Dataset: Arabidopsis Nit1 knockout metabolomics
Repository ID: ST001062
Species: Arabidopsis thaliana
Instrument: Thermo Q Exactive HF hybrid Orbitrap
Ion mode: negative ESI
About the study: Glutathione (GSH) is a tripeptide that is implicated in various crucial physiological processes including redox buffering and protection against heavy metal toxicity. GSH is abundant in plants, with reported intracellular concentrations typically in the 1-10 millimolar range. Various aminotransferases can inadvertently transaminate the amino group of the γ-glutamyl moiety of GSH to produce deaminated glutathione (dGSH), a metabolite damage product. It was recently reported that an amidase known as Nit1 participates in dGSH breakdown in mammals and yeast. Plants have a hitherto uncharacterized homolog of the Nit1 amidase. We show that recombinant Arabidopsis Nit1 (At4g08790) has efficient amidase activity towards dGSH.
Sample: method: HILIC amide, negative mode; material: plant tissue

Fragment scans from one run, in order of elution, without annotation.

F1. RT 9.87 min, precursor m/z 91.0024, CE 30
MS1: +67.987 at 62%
+++ over 30%: 66.3819 / 83.2065

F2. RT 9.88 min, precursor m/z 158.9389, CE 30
+++ over 30%: 130.9825 / 102.9875 | ++ 10 to 30%: 114.9876 / 86.9926

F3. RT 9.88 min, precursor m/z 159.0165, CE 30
+++ over 30%: 130.9826 / 102.9875 | ++ 10 to 30%: 114.9876 / 86.9926

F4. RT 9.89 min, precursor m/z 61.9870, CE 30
+++ over 30%: 61.9870

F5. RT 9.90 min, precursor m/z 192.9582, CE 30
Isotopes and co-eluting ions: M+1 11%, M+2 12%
+++ over 30%: 164.9631 / 61.9870 | ++ 10 to 30%: 192.9584 | + up to 10%: 148.9679

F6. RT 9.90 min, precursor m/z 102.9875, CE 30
+++ over 30%: 74.9927 / 63.7107 / 64.3226 / 58.2501 / 74.1626 / 77.1409 / 62.0427

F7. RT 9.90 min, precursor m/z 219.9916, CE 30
+++ over 30%: 158.0944 / 86.0703 / 135.7272 / 115.8651 / 78.6821

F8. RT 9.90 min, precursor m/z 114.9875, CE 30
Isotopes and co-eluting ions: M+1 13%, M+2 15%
+++ over 30%: 102.9875 | ++ 10 to 30%: 86.9926 | + up to 10%: 70.9976

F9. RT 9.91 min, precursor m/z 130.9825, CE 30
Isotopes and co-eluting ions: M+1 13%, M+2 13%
+++ over 30%: 102.9874 | ++ 10 to 30%: 109.3434 / 101.2554 / 116.7897 / 75.9105 / 100.4319

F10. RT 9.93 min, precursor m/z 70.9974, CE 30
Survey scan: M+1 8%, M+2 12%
+++ over 30%: 56.2968 / 66.6727

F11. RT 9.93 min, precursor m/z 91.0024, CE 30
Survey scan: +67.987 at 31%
+++ over 30%: 87.4310 / 78.5833

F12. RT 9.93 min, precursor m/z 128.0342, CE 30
+++ over 30%: 128.0343 | + up to 10%: 64.7919 / 74.7236 / 115.7755 / 99.9386 / 113.9868 / 81.3895 / 62.8469

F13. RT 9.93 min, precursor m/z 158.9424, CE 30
+++ over 30%: 130.9826 / 102.9875 | ++ 10 to 30%: 114.9876 / 86.9926

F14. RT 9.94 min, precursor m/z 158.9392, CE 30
+++ over 30%: 130.9825 / 102.9875 | ++ 10 to 30%: 114.9876 / 86.9925

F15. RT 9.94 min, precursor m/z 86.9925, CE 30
+++ over 30%: 74.9923 / 71.9971 / 54.5607

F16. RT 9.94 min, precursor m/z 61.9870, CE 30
+++ over 30%: 61.9870

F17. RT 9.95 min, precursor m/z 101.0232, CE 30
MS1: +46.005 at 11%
+++ over 30%: 73.0284 / 101.0232 / 59.0126 | ++ 10 to 30%: 54.9414

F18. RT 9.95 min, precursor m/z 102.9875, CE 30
+++ over 30%: 74.9926 / 64.0683 / 74.8767 / 70.0653 / 88.1147 / 64.9225 / 53.0270 / 78.8978 / 53.9936 / 96.9303 / 86.0344 / 51.9382 / 53.9850 / 82.9609

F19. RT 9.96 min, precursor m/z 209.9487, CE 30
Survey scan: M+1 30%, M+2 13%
+++ over 30%: 61.9870 / 209.9487

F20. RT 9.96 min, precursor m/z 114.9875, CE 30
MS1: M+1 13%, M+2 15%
+++ over 30%: 102.9875 | ++ 10 to 30%: 86.9926 | + up to 10%: 70.9977

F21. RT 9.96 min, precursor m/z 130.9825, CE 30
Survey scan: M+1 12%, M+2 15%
+++ over 30%: 102.9875 / 129.3261 / 64.8326

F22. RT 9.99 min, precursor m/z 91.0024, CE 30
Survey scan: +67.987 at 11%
+++ over 30%: 52.4553 / 76.1612

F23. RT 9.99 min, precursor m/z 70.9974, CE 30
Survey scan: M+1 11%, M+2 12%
+++ over 30%: 64.2502 / 60.9488 / 60.9800 / 66.2280 / 65.0872 / 64.2611 / 55.1697 / 54.2901 / 59.4246 / 56.8922 / 51.1106 / 54.2059 / 58.3878 / 58.6871

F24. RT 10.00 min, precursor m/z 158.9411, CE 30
+++ over 30%: 130.9826 / 102.9875 | ++ 10 to 30%: 114.9876 / 86.9926

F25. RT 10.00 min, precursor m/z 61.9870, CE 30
+++ over 30%: 61.9870

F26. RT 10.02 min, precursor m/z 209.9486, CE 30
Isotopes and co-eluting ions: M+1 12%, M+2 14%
+++ over 30%: 61.9870 / 209.9487

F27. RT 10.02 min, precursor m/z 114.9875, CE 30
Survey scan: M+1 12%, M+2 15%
+++ over 30%: 102.9875 | + up to 10%: 86.9926

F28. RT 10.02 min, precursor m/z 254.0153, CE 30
+++ over 30%: 61.9870

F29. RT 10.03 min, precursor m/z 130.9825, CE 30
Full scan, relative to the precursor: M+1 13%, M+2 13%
+++ over 30%: 102.9875 / 78.4791 / 73.9480 / 98.4168 / 62.9159

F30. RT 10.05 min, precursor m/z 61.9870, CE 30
+++ over 30%: 61.9870

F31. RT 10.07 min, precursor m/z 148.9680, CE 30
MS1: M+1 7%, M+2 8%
+++ over 30%: 61.9870

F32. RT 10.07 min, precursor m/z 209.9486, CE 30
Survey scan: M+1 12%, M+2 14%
+++ over 30%: 61.9870 / 209.9487

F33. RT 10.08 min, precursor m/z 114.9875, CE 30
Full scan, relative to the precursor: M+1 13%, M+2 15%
+++ over 30%: 102.9875 | + up to 10%: 86.9925

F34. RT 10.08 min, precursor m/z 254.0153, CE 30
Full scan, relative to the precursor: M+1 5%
+++ over 30%: 61.9870

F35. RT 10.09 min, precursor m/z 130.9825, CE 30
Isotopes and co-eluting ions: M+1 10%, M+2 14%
+++ over 30%: 50.0049 / 93.4467 / 66.7254 / 86.3499 / 116.1777 / 104.7956

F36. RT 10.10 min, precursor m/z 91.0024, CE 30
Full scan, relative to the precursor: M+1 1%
+++ over 30%: 89.2600 / 75.0641 / 51.4980 / 73.6865 / 74.3190

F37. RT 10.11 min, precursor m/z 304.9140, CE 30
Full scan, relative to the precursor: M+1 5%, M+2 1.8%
+++ over 30%: 174.9553 / 146.9602

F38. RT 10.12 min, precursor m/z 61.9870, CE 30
+++ over 30%: 61.9870

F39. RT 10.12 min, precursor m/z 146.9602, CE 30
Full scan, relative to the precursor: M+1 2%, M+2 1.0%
+++ over 30%: 118.9651 | ++ 10 to 30%: 90.9700 | + up to 10%: 146.9597

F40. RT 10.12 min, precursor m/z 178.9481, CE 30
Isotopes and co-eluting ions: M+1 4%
+++ over 30%: 150.9531 | ++ 10 to 30%: 122.9581 | + up to 10%: 178.9482

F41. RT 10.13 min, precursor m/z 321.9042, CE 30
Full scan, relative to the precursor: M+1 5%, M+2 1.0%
+++ over 30%: 191.9456 / 61.9870 | ++ 10 to 30%: 163.9505

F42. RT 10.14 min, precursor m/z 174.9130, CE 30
+++ over 30%: 146.9602 | ++ 10 to 30%: 118.9652

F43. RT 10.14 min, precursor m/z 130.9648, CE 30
+++ over 30%: 118.9651 | + up to 10%: 90.9701

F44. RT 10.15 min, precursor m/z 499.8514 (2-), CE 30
+++ over 30%: 174.9553 / 304.9141 | ++ 10 to 30%: 434.8716 / 146.9602 | + up to 10%: 564.8323

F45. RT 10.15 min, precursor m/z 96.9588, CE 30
+++ over 30%: 96.9589 | + up to 10%: 79.9561 / 78.9577

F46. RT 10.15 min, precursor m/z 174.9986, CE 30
+++ over 30%: 146.9602 | ++ 10 to 30%: 118.9651

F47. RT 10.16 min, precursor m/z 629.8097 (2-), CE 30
+++ over 30%: 304.9141 / 174.9553 / 434.8720 | ++ 10 to 30%: 146.9602 / 564.8303 / 694.7892 | + up to 10%: 824.7460

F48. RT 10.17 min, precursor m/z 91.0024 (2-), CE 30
+++ over 30%: 70.4391 / 111.3216 / 75.4117 / 50.2701 / 119.3695 / 151.5473

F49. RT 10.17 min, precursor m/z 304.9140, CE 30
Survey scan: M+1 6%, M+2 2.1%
+++ over 30%: 174.9554 / 146.9602

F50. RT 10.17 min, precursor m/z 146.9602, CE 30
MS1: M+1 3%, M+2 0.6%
+++ over 30%: 118.9651 | ++ 10 to 30%: 90.9700 | + up to 10%: 146.9604 / 59.0155 / 57.0876

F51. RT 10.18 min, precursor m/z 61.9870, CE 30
+++ over 30%: 61.9870

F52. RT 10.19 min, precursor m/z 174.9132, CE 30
+++ over 30%: 146.9602 | ++ 10 to 30%: 118.9651

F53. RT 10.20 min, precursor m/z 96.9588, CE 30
+++ over 30%: 96.9589 | + up to 10%: 79.9561

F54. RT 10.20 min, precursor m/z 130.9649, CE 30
+++ over 30%: 118.9651 | + up to 10%: 90.9701

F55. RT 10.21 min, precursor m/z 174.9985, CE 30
+++ over 30%: 146.9602 | ++ 10 to 30%: 118.9651

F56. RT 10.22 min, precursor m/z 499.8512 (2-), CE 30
+++ over 30%: 174.9554 / 304.9142 | ++ 10 to 30%: 434.8721 / 146.9603 | + up to 10%: 564.8290

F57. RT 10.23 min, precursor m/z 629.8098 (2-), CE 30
+++ over 30%: 304.9142 / 174.9554 / 434.8721 | ++ 10 to 30%: 564.8300 / 146.9603 / 694.7892 | + up to 10%: 824.7465

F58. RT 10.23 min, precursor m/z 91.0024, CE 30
+++ over 30%: 89.3468 / 88.1915 / 59.7371

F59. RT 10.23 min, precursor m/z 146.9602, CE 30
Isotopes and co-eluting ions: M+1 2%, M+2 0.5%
+++ over 30%: 118.9652 | ++ 10 to 30%: 90.9706 | + up to 10%: 62.8189 / 107.9429 / 131.5298 / 94.7138 / 78.6048 / 65.1915

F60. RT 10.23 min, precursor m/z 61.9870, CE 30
+++ over 30%: 61.9870

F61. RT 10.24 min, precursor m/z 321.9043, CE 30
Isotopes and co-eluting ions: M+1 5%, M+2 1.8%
+++ over 30%: 191.9457 / 61.9870 | ++ 10 to 30%: 163.9506

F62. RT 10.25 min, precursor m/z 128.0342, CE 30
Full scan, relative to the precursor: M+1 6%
+++ over 30%: 128.0342 | + up to 10%: 55.4701 / 82.1578 / 50.8811 / 98.6117 / 71.2062 / 50.0908 / 51.3851

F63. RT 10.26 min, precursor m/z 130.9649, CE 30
+++ over 30%: 118.9651 | + up to 10%: 90.9701

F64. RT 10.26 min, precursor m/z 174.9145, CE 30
+++ over 30%: 146.9602 | ++ 10 to 30%: 118.9651

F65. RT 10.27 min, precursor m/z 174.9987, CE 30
+++ over 30%: 146.9602 | ++ 10 to 30%: 118.9651

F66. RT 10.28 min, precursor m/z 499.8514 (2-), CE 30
+++ over 30%: 174.9554 / 304.9144 | ++ 10 to 30%: 434.8729 / 146.9601 | + up to 10%: 219.0805

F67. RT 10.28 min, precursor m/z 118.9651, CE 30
+++ over 30%: 90.9701 | ++ 10 to 30%: 91.2892 / 70.5903 / 78.7533 / 70.2032

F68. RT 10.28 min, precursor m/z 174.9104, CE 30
+++ over 30%: 146.9602 | ++ 10 to 30%: 118.9651

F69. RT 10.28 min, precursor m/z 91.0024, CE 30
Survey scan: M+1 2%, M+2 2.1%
+++ over 30%: 62.8432 / 60.4402

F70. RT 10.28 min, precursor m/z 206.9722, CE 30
+++ over 30%: 162.9821 / 118.9920 / 206.9725

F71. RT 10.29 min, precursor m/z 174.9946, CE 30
+++ over 30%: 146.9602 | ++ 10 to 30%: 118.9651

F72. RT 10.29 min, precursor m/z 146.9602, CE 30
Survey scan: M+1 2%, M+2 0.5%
+++ over 30%: 118.9652 | ++ 10 to 30%: 61.9871 | + up to 10%: 146.9594 / 111.9842

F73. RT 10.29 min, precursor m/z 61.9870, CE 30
+++ over 30%: 61.9870

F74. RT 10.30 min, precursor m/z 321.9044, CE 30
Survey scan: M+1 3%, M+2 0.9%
+++ over 30%: 191.9457 / 61.9870 | ++ 10 to 30%: 163.9506

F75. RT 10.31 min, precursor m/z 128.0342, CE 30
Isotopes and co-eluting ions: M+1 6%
+++ over 30%: 128.0343 | + up to 10%: 53.4376 / 65.6517 / 53.3723

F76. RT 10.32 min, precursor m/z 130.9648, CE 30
+++ over 30%: 118.9652 | + up to 10%: 90.9702

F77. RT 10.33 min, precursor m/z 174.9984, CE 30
+++ over 30%: 146.9603 | ++ 10 to 30%: 118.9652

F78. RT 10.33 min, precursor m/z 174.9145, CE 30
+++ over 30%: 146.9602 | ++ 10 to 30%: 118.9652

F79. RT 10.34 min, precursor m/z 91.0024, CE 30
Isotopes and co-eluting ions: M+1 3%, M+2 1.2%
+++ over 30%: 54.0745 / 65.8856 / 55.0130 / 72.9966 / 77.0736 / 64.9559 / 67.0102

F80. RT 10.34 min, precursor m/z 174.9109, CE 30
+++ over 30%: 146.9602 | ++ 10 to 30%: 118.9651

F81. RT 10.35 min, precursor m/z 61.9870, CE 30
+++ over 30%: 61.9870

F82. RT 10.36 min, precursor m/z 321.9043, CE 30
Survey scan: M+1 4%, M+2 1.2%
+++ over 30%: 191.9457 / 61.9870 | ++ 10 to 30%: 163.9505

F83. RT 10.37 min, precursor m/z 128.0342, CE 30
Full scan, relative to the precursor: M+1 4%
+++ over 30%: 128.0343 | + up to 10%: 96.0060 / 89.0310 / 66.0928

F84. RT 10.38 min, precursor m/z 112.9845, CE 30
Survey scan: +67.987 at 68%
+++ over 30%: 72.4693 / 87.2549 / 62.1834 / 53.9506 / 57.2160 / 57.4655

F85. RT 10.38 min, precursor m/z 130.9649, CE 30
+++ over 30%: 118.9651 | + up to 10%: 90.9701

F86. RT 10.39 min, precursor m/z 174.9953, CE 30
+++ over 30%: 146.9602 | ++ 10 to 30%: 118.9652

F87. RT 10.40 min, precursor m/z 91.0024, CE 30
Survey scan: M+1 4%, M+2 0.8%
+++ over 30%: 64.0267 / 81.6249

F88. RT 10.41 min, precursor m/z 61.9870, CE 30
+++ over 30%: 61.9870

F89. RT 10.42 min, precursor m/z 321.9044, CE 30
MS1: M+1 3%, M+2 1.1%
+++ over 30%: 191.9457 / 61.9870 | ++ 10 to 30%: 163.9505

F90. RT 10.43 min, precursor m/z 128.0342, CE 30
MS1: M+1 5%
+++ over 30%: 128.0342 | + up to 10%: 105.0654

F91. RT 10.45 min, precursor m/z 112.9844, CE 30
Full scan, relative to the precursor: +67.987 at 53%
+++ over 30%: 84.5969
